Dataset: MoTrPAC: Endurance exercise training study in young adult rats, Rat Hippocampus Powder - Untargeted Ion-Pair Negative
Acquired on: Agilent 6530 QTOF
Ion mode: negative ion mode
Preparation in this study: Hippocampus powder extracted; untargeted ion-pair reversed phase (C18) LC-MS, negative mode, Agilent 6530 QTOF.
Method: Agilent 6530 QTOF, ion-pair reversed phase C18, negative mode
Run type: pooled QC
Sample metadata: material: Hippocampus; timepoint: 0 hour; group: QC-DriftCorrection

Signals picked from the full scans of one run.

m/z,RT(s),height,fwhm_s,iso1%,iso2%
749.615,1040,1.2e3,19,-,-
737.531,1040,1.1e3,14,-,-
904.566,1040,1.0e3,17,-,-
1049.475,1040,9.0e2,9,-,-
902.587,1040,8.9e2,19,-,-
961.597,1040,7.5e2,18,-,-
845.560,1041,2.0e3,37,-,-
959.613,1041,1.1e3,16,-,-
739.507,1041,8.7e2,14,-,-
666.612,1041,7.5e2,14,-,-
878.559,1042,1.6e3,18,-,-
1087.529,1042,1.2e3,7,-,-
864.498,1042,1.2e3,14,-,-
946.566,1042,9.9e2,14,-,-
930.572,1042,9.7e2,18,-,-
851.642,1042,8.2e2,20,-,-
877.664,1042,8.1e2,14,-,-
911.576,1042,7.9e2,12,-,-
800.511,1042,7.3e2,8,-,-
716.571,1042,7.0e2,7,-,-
855.589,1042,6.9e2,11,-,-
1106.467,1042,6.7e2,6,-,-
1076.532,1043,2.3e3,10,-,-
848.539,1043,2.2e3,14,-,-
842.566,1043,1.7e3,7,-,-
910.634,1043,1.1e3,7,-,-
889.586,1043,1.0e3,10,-,-
932.580,1043,8.9e2,10,-,-
798.533,1043,8.4e2,21,-,-
628.576,1043,7.9e2,15,-,-
912.565,1043,7.6e2,13,-,-
779.587,1044,9.7e2,9,-,-
894.625,1044,9.7e2,10,-,-
750.610,1044,8.0e2,6,-,-
795.553,1045,3.5e3,25,-,-
801.614,1045,2.8e3,32,-,-
820.610,1045,2.4e3,16,-,-
850.642,1045,1.0e3,36,-,-
708.547,1045,8.1e2,18,-,-
890.563,1045,7.0e2,13,-,-
428.327,1045,6.6e2,6,-,-
747.614,1046,2.7e3,17,-,-
774.587,1046,1.2e3,40,-,-
494.329,1046,1.1e3,14,-,-
868.063,1046,9.0e2,27,-,-
912.636,1046,8.8e2,20,-,-
772.515,1046,7.6e2,10,-,-
786.607,1046,7.0e2,8,-,-
924.585,1046,6.8e2,9,-,-
880.511,1047,1.7e3,6,-,-
627.574,1047,1.6e3,16,-,-
575.374,1047,1.4e3,40,-,-
858.570,1047,1.3e3,20,-,-
960.609,1047,1.2e3,14,-,-
815.541,1047,1.1e3,9,-,-
831.627,1047,8.2e2,7,-,-
833.657,1048,7.4e2,11,-,-
960.531,1049,2.4e3,20,-,-
